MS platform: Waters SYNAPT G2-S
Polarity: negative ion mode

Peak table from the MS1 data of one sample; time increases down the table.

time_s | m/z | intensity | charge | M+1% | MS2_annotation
51 | 187.024 | 1.3e3 | - | - |
51 | 319.027 | 1.1e3 | - | - |
54 | 175.024 | 6.6e5 | 1 | 5 | C6H7O6-
54 | 115.004 | 1.9e5 | 1 | 4 |
54 | 294.971 | 7.0e4 | 1 | 6 |
54 | 216.908 | 2.4e4 | - | - |
54 | 373.034 | 2.4e4 | - | - |
54 | 204.980 | 1.6e4 | 1 | 7 |
54 | 414.919 | 8.1e3 | - | - |
54 | 336.860 | 5.9e3 | - | - |
54 | 113.024 | 5.0e3 | - | - |
54 | 403.963 | 4.0e3 | - | - |
54 | 358.837 | 3.1e3 | - | - |
54 | 365.031 | 2.9e3 | - | - |
54 | 190.964 | 2.6e3 | - | - |
54 | 486.966 | 2.1e3 | - | - |
54 | 325.900 | 1.8e3 | - | - |
54 | 436.899 | 1.5e3 | - | - |
54 | 241.033 | 1.3e3 | - | - |
59 | 310.966 | 1.6e4 | - | - |
59 | 405.023 | 1.3e4 | - | - |
59 | 430.914 | 5.2e3 | - | - |
59 | 419.957 | 5.2e3 | - | - |
59 | 452.893 | 3.6e3 | - | - |
59 | 435.952 | 2.0e3 | - | - |
59 | 364.883 | 1.3e3 | - | - |
63 | 389.029 | 1.4e4 | 1 | 12 |
63 | 332.948 | 1.0e4 | - | - |
63 | 427.005 | 5.1e3 | - | - |
63 | 411.010 | 3.8e3 | - | - |
63 | 348.921 | 2.2e3 | - | - |
63 | 363.877 | 1.8e3 | - | - |
63 | 354.929 | 1.7e3 | - | - |
63 | 213.001 | 1.4e3 | - | - |
63 | 316.953 | 1.2e3 | - | - |
63 | 228.940 | 1.2e3 | - | - |
66 | 165.041 | 1.3e4 | - | - |
66 | 128.035 | 2.9e3 | - | - |
66 | 209.056 | 1.5e3 | - | - |
71 | 222.990 | 1.7e4 | - | - |
